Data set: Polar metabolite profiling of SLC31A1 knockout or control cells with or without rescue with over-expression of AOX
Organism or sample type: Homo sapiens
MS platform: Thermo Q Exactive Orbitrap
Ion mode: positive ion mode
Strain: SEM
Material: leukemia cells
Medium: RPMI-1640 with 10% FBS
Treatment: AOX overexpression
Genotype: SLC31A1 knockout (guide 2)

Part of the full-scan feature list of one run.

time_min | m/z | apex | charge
17.85 | 959.750 | 5.0e5 | -
17.85 | 128.964 | 4.4e5 | -
17.85 | 862.804 | 4.2e5 | -
17.88 | 424.863 | 9.5e6 | 1
17.88 | 464.881 | 5.9e6 | 1
17.88 | 380.899 | 4.6e6 | 1
17.88 | 526.883 | 4.4e6 | 1
17.88 | 632.843 | 4.2e6 | -
17.88 | 592.827 | 4.1e6 | -
17.88 | 252.928 | 3.9e6 | -
17.88 | 128.958 | 2.4e6 | -
17.88 | 822.789 | 2.2e6 | -
17.88 | 778.823 | 9.2e5 | -
17.88 | 696.815 | 8.5e5 | -
17.88 | 105.042 | 6.3e5 | -
17.88 | 643.834 | 6.0e5 | -
17.88 | 833.781 | 5.8e5 | -
17.88 | 758.812 | 5.4e5 | -
17.88 | 932.700 | 5.1e5 | -
17.88 | 422.884 | 4.4e5 | -
17.88 | 612.833 | 4.3e5 | -
17.88 | 170.950 | 4.0e5 | -
17.88 | 946.785 | 4.0e5 | -
17.88 | 297.920 | 3.7e5 | -
17.90 | 318.899 | 1.5e7 | 1
17.90 | 570.844 | 5.1e6 | 1
17.90 | 654.826 | 4.3e6 | 1
17.90 | 530.829 | 4.1e6 | 1
17.90 | 884.787 | 2.0e6 | 1
17.90 | 782.768 | 1.6e6 | -
17.90 | 354.894 | 1.2e6 | -
17.90 | 826.735 | 8.1e5 | -
17.90 | 742.753 | 7.8e5 | -
17.90 | 316.920 | 6.4e5 | -
17.90 | 954.677 | 6.4e5 | -
17.90 | 948.757 | 6.2e5 | -
17.90 | 950.731 | 6.2e5 | -
17.90 | 970.740 | 4.3e5 | -
17.90 | 603.819 | 4.0e5 | -
17.90 | 729.789 | 4.0e5 | -
17.90 | 499.827 | 3.8e5 | -
17.93 | 128.953 | 3.2e8 | 1
17.93 | 234.918 | 1.0e8 | 1
17.93 | 274.910 | 9.1e7 | 1
17.93 | 340.880 | 5.0e7 | 1
17.93 | 380.873 | 3.1e7 | 1
17.93 | 446.845 | 1.9e7 | 1
17.93 | 486.838 | 1.1e7 | 1
17.93 | 402.881 | 9.9e6 | 1
17.93 | 552.811 | 8.4e6 | -
17.93 | 208.938 | 7.6e6 | -
17.93 | 314.902 | 3.8e6 | -
17.93 | 614.806 | 3.4e6 | 1
17.93 | 658.771 | 3.2e6 | -
17.93 | 592.801 | 3.1e6 | 1
17.93 | 636.789 | 3.0e6 | 1
17.93 | 698.787 | 3.0e6 | -
17.93 | 212.936 | 2.9e6 | 1
17.93 | 720.770 | 1.7e6 | 1
17.93 | 358.891 | 1.7e6 | -
17.93 | 760.785 | 1.4e6 | 1
17.93 | 804.753 | 1.4e6 | -
17.93 | 358.917 | 1.1e6 | -
17.93 | 764.730 | 1.1e6 | 1
17.93 | 698.760 | 8.5e5 | -
17.93 | 169.980 | 6.6e5 | -
17.93 | 665.818 | 6.2e5 | -
17.93 | 926.781 | 5.7e5 | -
17.93 | 910.717 | 4.8e5 | -
17.93 | 718.796 | 4.3e5 | -
17.93 | 250.949 | 3.7e5 | -
17.93 | 554.811 | 3.6e5 | -
17.95 | 168.946 | 3.8e7 | 1
17.95 | 296.917 | 8.7e6 | -
17.95 | 486.864 | 5.9e6 | 1
17.95 | 548.866 | 4.1e6 | 1
17.95 | 676.804 | 3.5e6 | 1
17.95 | 694.841 | 1.8e6 | 1
17.95 | 420.866 | 1.6e6 | -
17.95 | 610.860 | 1.6e6 | -
17.95 | 811.798 | 9.7e5 | -
17.95 | 844.767 | 8.6e5 | -
17.95 | 605.791 | 7.7e5 | -
17.95 | 707.806 | 7.5e5 | -
17.95 | 864.777 | 7.1e5 | -
17.95 | 685.823 | 7.0e5 | -
17.95 | 895.779 | 6.6e5 | -
17.95 | 209.973 | 5.7e5 | -
17.95 | 842.794 | 5.1e5 | -
17.95 | 623.824 | 4.9e5 | -
17.95 | 979.761 | 4.6e5 | -
17.95 | 106.971 | 4.1e5 | -
17.95 | 398.883 | 4.0e5 | -
17.95 | 519.838 | 4.0e5 | -
17.95 | 848.711 | 4.0e5 | -
17.97 | 508.846 | 4.7e6 | 1
17.97 | 716.824 | 3.7e6 | -
17.97 | 738.808 | 2.7e6 | -
17.97 | 800.806 | 2.5e6 | -
17.97 | 906.771 | 2.2e6 | 1
17.97 | 968.769 | 1.6e6 | 1
17.97 | 990.753 | 1.2e6 | -
17.97 | 128.992 | 1.1e6 | -
17.97 | 769.804 | 8.5e5 | -
17.97 | 727.816 | 8.3e5 | -
17.97 | 780.796 | 8.2e5 | 1
17.97 | 853.786 | 7.4e5 | 1
17.97 | 937.773 | 6.0e5 | 1
17.97 | 104.008 | 5.3e5 | -
17.97 | 82.026 | 5.3e5 | -
17.97 | 274.898 | 5.1e5 | -
17.97 | 917.763 | 5.1e5 | -
17.97 | 791.787 | 5.1e5 | -
17.97 | 625.783 | 4.9e5 | -
17.97 | 442.899 | 4.8e5 | -
17.97 | 674.831 | 4.7e5 | -
17.97 | 466.840 | 4.4e5 | -
17.97 | 771.776 | 4.2e5 | -
17.97 | 581.836 | 4.0e5 | -
17.97 | 315.936 | 3.7e5 | -
17.97 | 593.830 | 3.7e5 | -
18.00 | 128.956 | 5.1e6 | -
18.00 | 128.960 | 2.1e6 | -
18.00 | 128.961 | 1.1e6 | -
18.00 | 749.794 | 5.9e5 | -
18.00 | 84.963 | 3.9e5 | -
18.05 | 553.815 | 6.1e5 | -
18.05 | 146.165 | 5.0e5 | -
18.05 | 687.795 | 4.4e5 | -
18.10 | 128.915 | 8.6e5 | -
18.19 | 118.086 | 3.7e5 | -
18.22 | 128.949 | 6.5e5 | -
18.24 | 78.956 | 1.2e6 | -
18.27 | 502.812 | 5.9e5 | -
18.27 | 568.782 | 5.3e5 | -
18.29 | 290.884 | 5.8e6 | 1
18.29 | 160.901 | 3.6e6 | -
18.29 | 356.855 | 3.0e6 | 1
18.29 | 396.847 | 1.9e6 | 1
18.29 | 146.926 | 1.8e6 | -
18.29 | 462.819 | 1.1e6 | 1
18.29 | 418.855 | 6.9e5 | -
18.29 | 440.837 | 5.1e5 | -
18.29 | 502.838 | 3.8e5 | -
18.29 | 542.858 | 3.8e5 | -
18.32 | 250.892 | 8.2e6 | 1
18.32 | 334.873 | 1.1e6 | -
18.32 | 224.912 | 7.3e5 | -
18.32 | 312.891 | 6.1e5 | -
18.32 | 268.902 | 5.8e5 | -
18.32 | 480.856 | 4.5e5 | -
18.34 | 184.920 | 3.9e6 | 1
18.34 | 478.793 | 6.1e5 | 1
18.37 | 144.927 | 3.4e7 | 1
18.37 | 372.828 | 1.4e6 | 1
18.37 | 228.910 | 3.7e5 | -
18.39 | 412.821 | 8.7e5 | 1
18.42 | 266.865 | 4.0e6 | 1
18.42 | 306.857 | 2.7e6 | 1
18.42 | 350.847 | 5.6e5 | -
18.44 | 78.956 | 3.1e6 | -
18.44 | 200.894 | 2.0e6 | 1
18.44 | 428.794 | 4.2e5 | -
18.47 | 160.901 | 1.7e7 | 1
18.47 | 282.839 | 1.6e6 | 1
18.47 | 322.831 | 1.0e6 | 1
18.47 | 388.803 | 5.8e5 | 1
18.52 | 176.875 | 2.9e6 | 1
18.52 | 216.868 | 4.3e5 | -
18.55 | 94.930 | 1.5e6 | -
18.93 | 340.881 | 6.3e5 | 1
18.96 | 380.873 | 3.8e5 | 1
19.48 | 160.901 | 8.5e5 | -
19.95 | 212.095 | 4.7e5 | -
